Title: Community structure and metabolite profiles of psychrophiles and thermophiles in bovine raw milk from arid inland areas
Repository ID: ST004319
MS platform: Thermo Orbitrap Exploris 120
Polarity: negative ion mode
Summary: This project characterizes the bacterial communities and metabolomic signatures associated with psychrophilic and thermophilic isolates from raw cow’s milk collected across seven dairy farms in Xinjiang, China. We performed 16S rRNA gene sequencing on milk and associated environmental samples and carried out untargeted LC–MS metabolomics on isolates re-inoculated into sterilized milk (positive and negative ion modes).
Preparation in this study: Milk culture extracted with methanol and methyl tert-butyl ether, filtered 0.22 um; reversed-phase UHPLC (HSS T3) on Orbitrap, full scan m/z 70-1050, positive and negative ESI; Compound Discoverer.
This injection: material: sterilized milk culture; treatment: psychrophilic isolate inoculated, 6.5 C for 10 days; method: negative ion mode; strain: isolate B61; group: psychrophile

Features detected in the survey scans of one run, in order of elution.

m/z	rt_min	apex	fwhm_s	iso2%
383.0088	2.08	1.5e4	41	-
101.0247	2.10	9.3e4	5	-
194.9171	2.11	3.6e4	13	-
294.8316	2.11	1.5e4	58	-
117.9289	2.12	1.3e5	10	-
198.9545	2.12	2.8e4	84	-
272.9595	2.13	1.5e4	37	-
112.9859	2.14	9.1e4	3	-
342.7982	2.14	1.4e4	30	-
160.9764	2.17	2.3e4	130	-
129.0560	2.18	1.2e5	2	-
100.9338	2.18	2.1e4	4	-
396.9141	2.19	1.6e4	27	-
195.9137	2.19	1.4e4	9	-
140.9864	2.22	1.7e4	37	-
194.9175	2.22	3.0e4	8	-
276.9322	2.23	1.5e4	45	-
101.0247	2.24	8.8e4	3	-
338.7955	2.24	2.1e4	33	-
158.9788	2.25	1.4e5	171	-
111.0203	2.26	5.5e4	30	-
173.0556	2.27	1.6e4	5	-
194.9158	2.30	3.6e4	8	-
194.9178	2.30	2.7e4	9	-
201.0996	2.30	1.4e4	7	-
117.9289	2.32	1.2e5	20	-
101.0247	2.33	9.3e4	7	-
195.9133	2.33	1.4e4	30	-
130.0876	2.33	5.2e4	10	-
173.0557	2.36	1.4e4	7	-
130.9839	2.37	2.1e4	52	-
288.9370	2.38	6.7e4	141	-
112.9864	2.40	7.3e4	2	-
159.9793	2.42	1.8e4	70	-
173.0557	2.45	1.4e4	4	-
130.0876	2.48	4.7e4	3	-
194.9176	2.49	2.8e4	2	-
173.0555	2.50	1.3e4	2	-
101.0247	2.54	8.1e4	1	-
444.9795	2.54	1.4e4	116	-
173.0555	2.54	1.4e4	7	-
114.9343	2.56	4.9e4	74	-
194.9162	2.56	2.8e4	6	-
112.9864	2.57	7.1e4	1	-
351.8592	2.57	1.3e4	7	-
101.0247	2.57	8.7e4	3	-
117.9289	2.58	1.1e5	3	-
111.0203	2.58	5.8e4	11	-
112.9864	2.61	7.4e4	2	-
117.9289	2.61	1.0e5	4	-
101.0247	2.62	8.7e4	3	-
194.9170	2.63	2.6e4	11	-
194.9176	2.63	2.5e4	7	-
129.0560	2.67	1.2e5	27	-
101.0247	2.67	8.5e4	5	-
122.0250	2.67	4.1e4	41	-
194.9246	2.67	1.5e4	86	-
173.0555	2.68	1.4e4	8	-
117.9289	2.69	1.1e5	20	-
112.9863	2.69	6.9e4	2	-
130.0876	2.70	5.4e4	11	-
273.8916	2.72	1.4e5	148	-
195.9142	2.73	1.7e4	24	-
111.0203	2.74	4.8e4	5	-
101.0247	2.75	8.3e4	5	-
255.8809	2.75	3.8e4	126	-
194.9160	2.75	2.5e4	11	-
173.0556	2.75	1.5e4	3	-
111.0203	2.79	5.2e4	4	-
351.8698	2.79	2.5e4	70	-
112.9859	2.81	7.5e4	13	-
121.0298	2.81	4.3e4	50	-
194.9178	2.82	2.2e4	11	-
195.9140	2.82	1.6e4	6	-
102.9338	2.84	1.9e4	49	-
274.8910	2.85	3.4e4	91	-
101.0247	2.85	8.8e4	4	-
195.9140	2.86	1.8e4	7	-
173.0557	2.87	1.3e4	10	-
372.9020	2.98	2.1e4	82	-
194.9173	2.99	2.6e4	3	-
195.9141	2.99	1.8e4	40	-
129.0560	3.00	1.1e5	79	-
101.0247	3.00	8.5e4	2	-
130.0876	3.01	5.0e4	20	-
122.0250	3.01	4.1e4	3	-
101.0247	3.02	8.1e4	2	-
418.8949	3.02	2.3e4	82	-
275.8888	3.02	1.9e4	87	-
175.9598	3.03	2.0e4	86	-
122.0250	3.05	3.7e4	1	-
101.0247	3.09	8.4e4	4	-
178.9492	3.09	1.6e4	11	-
194.9172	3.12	1.9e4	5	-
173.0557	3.12	1.4e4	4	-
194.8971	3.12	1.6e4	9	-
434.8726	3.14	1.7e4	65	-
460.9570	3.15	1.6e4	84	-
304.9146	3.16	8.5e4	101	-
101.0247	3.20	8.4e4	3	-
